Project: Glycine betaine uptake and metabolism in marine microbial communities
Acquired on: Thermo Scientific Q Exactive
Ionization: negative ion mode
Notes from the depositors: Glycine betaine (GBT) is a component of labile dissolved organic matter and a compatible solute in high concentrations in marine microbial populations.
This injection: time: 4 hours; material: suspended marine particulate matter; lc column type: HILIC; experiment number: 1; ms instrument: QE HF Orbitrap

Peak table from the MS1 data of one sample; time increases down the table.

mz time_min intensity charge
147.0290 11.41 1.0e5 -
131.0353 11.44 5.3e5 -
61.0095 11.46 1.9e5 -
199.1701 11.46 9.3e4 -
246.9301 11.49 2.4e5 -
227.9117 11.49 2.2e5 -
238.9487 11.50 2.1e5 -
134.9810 11.52 1.2e5 -
339.9046 11.53 2.1e5 -
222.9147 11.53 1.9e5 -
96.0080 11.55 9.6e4 -
72.0079 11.56 1.7e5 -
145.0610 11.58 3.8e5 -
85.0284 11.59 1.6e5 -
280.9057 11.59 1.5e5 -
331.1153 11.64 4.4e5 -
318.0963 11.64 4.4e5 -
162.9593 11.64 1.4e5 -
210.0592 11.66 2.0e5 -
68.0130 11.67 6.3e5 -
92.0243 11.67 5.9e5 -
82.0399 11.67 5.7e5 -
110.0348 11.67 4.1e5 -
171.0058 11.67 4.0e5 -
123.0553 11.67 3.9e5 -
60.9789 11.67 2.9e5 -
114.0186 11.67 2.7e5 -
65.9973 11.67 2.6e5 -
125.0346 11.67 2.0e5 -
110.0430 11.67 1.6e5 -
100.0393 11.67 1.6e5 -
121.0397 11.67 1.3e5 -
136.0507 11.69 5.7e5 -
163.0618 11.69 5.3e5 -
148.0508 11.69 5.0e5 -
131.0354 11.69 4.4e5 -
147.0668 11.69 4.1e5 -
150.0665 11.69 4.0e5 -
134.0351 11.69 3.5e5 -
159.0668 11.69 3.4e5 -
91.0209 11.69 3.3e5 -
124.0506 11.69 3.1e5 -
138.0663 11.69 2.8e5 -
173.0457 11.69 2.1e5 -
190.0728 11.69 1.5e5 -
146.0351 11.69 1.3e5 -
256.0958 11.69 1.2e5 -
61.0368 11.70 2.0e5 -
63.9995 11.70 1.7e5 -
198.9557 11.70 1.3e5 -
172.9573 11.70 1.3e5 -
127.0504 11.70 1.1e5 -
65.0134 11.72 6.6e5 -
227.9141 11.72 2.4e5 -
172.9762 11.72 2.3e5 -
206.9521 11.72 1.3e5 -
194.9056 11.72 1.0e5 -
222.9147 11.73 1.1e5 -
97.0396 11.75 1.8e5 -
133.9841 11.75 1.4e5 -
101.0345 11.77 9.6e4 -
61.0168 11.78 5.2e5 -
72.9919 11.78 1.0e5 -
60.9567 11.80 3.1e5 -
256.9470 11.80 1.2e5 -
120.0556 11.83 5.6e5 -
133.0510 11.83 4.7e5 -
130.0401 11.83 4.1e5 -
61.0270 11.83 3.2e5 -
60.9578 11.83 2.6e5 -
216.0888 11.83 1.3e5 -
211.0374 11.85 2.4e5 -
111.0553 11.86 3.1e5 -
108.0192 11.86 1.6e5 -
96.0556 11.86 1.4e5 -
60.9672 11.88 3.4e5 -
346.0560 11.88 2.1e5 -
88.0028 11.88 1.6e5 -
375.1315 11.89 2.6e5 -
352.1463 11.91 4.8e5 -
416.1452 11.91 3.7e5 -
341.1093 11.91 1.7e5 -
173.0825 11.91 1.7e5 -
171.0668 11.92 6.3e5 -
157.0512 11.92 6.0e5 -
105.0447 11.92 5.5e5 -
186.0779 11.92 5.1e5 -
175.0619 11.92 3.9e5 -
107.0240 11.92 3.3e5 -
202.0732 11.92 2.2e5 -
121.0397 11.92 2.2e5 -
375.1188 11.92 2.1e5 -
177.0775 11.92 2.1e5 -
100.0393 11.92 9.9e4 -
135.9441 11.94 1.2e5 -
61.0041 11.95 5.0e5 -
61.0271 11.95 3.0e5 -
389.1265 11.95 1.6e5 -
87.0188 11.95 1.3e5 -
214.0809 11.97 2.3e5 -
339.0373 11.99 1.6e5 -
171.1383 11.99 1.5e5 -
125.0346 11.99 1.3e5 -
194.9053 12.00 1.2e5 -
60.9567 12.02 4.1e5 -
72.0079 12.02 1.6e5 -
128.0343 12.05 4.8e5 -
102.0549 12.05 3.5e5 -
61.0270 12.05 3.4e5 -
138.0663 12.07 1.8e5 -
138.0188 12.08 1.9e5 -
186.0252 12.10 3.0e5 -
194.9964 12.10 2.1e5 -
103.0026 12.10 7.8e4 -
61.0268 12.11 2.5e5 -
85.0284 12.11 1.2e5 -
161.0451 12.13 2.4e5 -
80.9156 12.13 1.6e5 -
168.0271 12.14 2.7e5 -
237.1244 12.14 1.1e5 -
222.9147 12.17 1.6e5 -
129.0912 12.19 1.7e5 -
214.0484 12.21 3.2e5 -
227.9132 12.22 2.4e5 -
60.9727 12.22 2.1e5 -
206.9522 12.22 1.6e5 -
214.9337 12.22 1.2e5 -
100.0029 12.22 1.1e5 -
213.0737 12.25 1.5e5 -
132.0293 12.27 3.5e5 -
249.9704 12.27 1.8e5 -
135.9442 12.27 1.2e5 -
173.0461 12.29 1.5e5 -
173.0825 12.29 1.4e5 -
61.0270 12.30 3.1e5 -
134.9809 12.32 1.5e5 -
187.0620 12.32 1.5e5 -
76.9902 12.33 3.2e5 -
87.0076 12.33 3.0e5 -
60.9666 12.35 6.5e5 -
61.0167 12.35 6.2e5 -
136.0507 12.35 4.5e5 -
114.9352 12.35 1.9e5 -
202.0731 12.35 1.7e5 -
216.0889 12.35 1.3e5 -
190.0729 12.35 1.3e5 -
61.0052 12.37 3.0e5 -
121.0397 12.37 1.7e5 -
60.9474 12.38 4.4e5 -
77.0535 12.38 2.5e5 -
190.9745 12.38 2.0e5 -
87.0188 12.38 1.8e5 -
171.0154 12.40 4.8e5 -
147.0290 12.40 3.8e5 -
60.9738 12.40 2.0e5 -
256.9467 12.40 1.5e5 -
128.0343 12.40 1.0e5 -
85.0284 12.40 9.8e4 -
205.1595 12.41 2.5e5 -
120.0372 12.41 1.2e5 -
116.9275 12.45 5.7e5 -
145.0133 12.45 2.3e5 -
280.9058 12.45 1.5e5 -
203.9287 12.45 9.5e4 -
60.8695 12.46 5.8e5 -
150.0665 12.46 4.2e5 -
149.0461 12.46 2.0e5 -
101.0233 12.48 2.1e5 -
72.0079 12.49 2.1e5 -
339.9047 12.51 2.0e5 -
199.1698 12.51 9.9e4 -
60.8695 12.53 4.6e5 -
99.0189 12.53 2.9e5 -
108.0192 12.53 2.7e5 -
134.0715 12.53 1.5e5 -
160.0510 12.53 1.2e5 -
213.0737 12.54 1.6e5 -
148.0508 12.56 6.4e5 -
68.0130 12.56 5.7e5 -
105.0447 12.56 5.1e5 -
147.0668 12.56 3.6e5 -
66.0086 12.56 3.4e5 -
138.0663 12.56 2.8e5 -
137.0348 12.56 1.5e5 -
171.1384 12.56 1.4e5 -
96.0080 12.56 1.4e5 -
171.0058 12.57 2.5e5 -
111.0189 12.57 1.2e5 -
152.0458 12.57 1.2e5 -
114.9351 12.61 2.2e5 -
181.0137 12.61 1.6e5 -
60.8696 12.62 5.0e5 -
105.9348 12.62 1.2e5 -
227.9086 12.64 2.1e5 -
222.9147 12.64 1.8e5 -
60.9774 12.65 2.2e5 -
134.9809 12.67 1.3e5 -
133.9841 12.67 1.2e5 -
237.1242 12.67 1.2e5 -
80.0106 12.69 1.7e5 -
